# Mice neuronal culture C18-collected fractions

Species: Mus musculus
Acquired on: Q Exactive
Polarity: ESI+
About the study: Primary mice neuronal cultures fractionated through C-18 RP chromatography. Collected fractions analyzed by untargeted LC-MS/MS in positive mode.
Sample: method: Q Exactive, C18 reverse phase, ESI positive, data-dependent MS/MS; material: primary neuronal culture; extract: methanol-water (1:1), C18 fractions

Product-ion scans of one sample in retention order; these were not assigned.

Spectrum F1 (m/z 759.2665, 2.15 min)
	239.1060; I=5
	261.0878; I=12
	283.0697; I=100
	284.0730; I=5
	521.1682; I=19

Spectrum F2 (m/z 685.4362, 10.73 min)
	100.9624; I=6
	123.0414; I=10
	158.9640; I=7
	179.0677; I=6
	216.0320; I=6
	225.7539; I=6
	226.9510; I=18
	237.1108; I=7
	242.8559; I=6
	255.0873; I=6
	411.0047; I=6
	685.4347; I=100

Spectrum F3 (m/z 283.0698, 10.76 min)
	104.9924; I=24
	106.9504; I=4
	164.0287; I=3
	172.9795; I=10
	173.9827; I=4
	174.9372; I=4
	175.0341; I=5
	181.8858; I=3
	191.0385; I=3
	214.9898; I=6
	283.0698; I=100

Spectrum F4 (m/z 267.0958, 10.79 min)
	109.0649; I=3
	153.1987; I=3
	158.9641; I=87
	172.9777; I=3
	179.0676; I=9
	184.8889; I=5
	191.1249; I=2
	193.0831; I=3
	195.9930; I=4
	209.0786; I=11
	226.9516; I=5
	267.0962; I=100

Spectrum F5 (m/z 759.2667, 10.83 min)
	239.1061; I=10
	261.0880; I=11
	283.0699; I=100
	284.0741; I=4
	521.1688; I=16

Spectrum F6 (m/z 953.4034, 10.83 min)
	104.8966; I=2
	109.9798; I=2
	131.1179; I=2
	179.7843; I=2
	239.1059; I=100
	240.1098; I=5
	261.0876; I=6
	283.0695; I=15
	317.0070; I=5
	319.0024; I=2
	424.4946; I=2
	477.2047; I=13
	528.5740; I=2
	590.4945; I=2

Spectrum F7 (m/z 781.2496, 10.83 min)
	119.9990; I=3
	123.0416; I=5
	147.1452; I=4
	216.2225; I=3
	239.1063; I=26
	261.0878; I=6
	283.0698; I=100
	284.0721; I=4
	295.0255; I=7
	303.9301; I=3
	317.0073; I=6
	325.9787; I=3
	464.3436; I=3
	490.0070; I=3
	543.1498; I=54
	544.1548; I=4
	775.6431; I=3
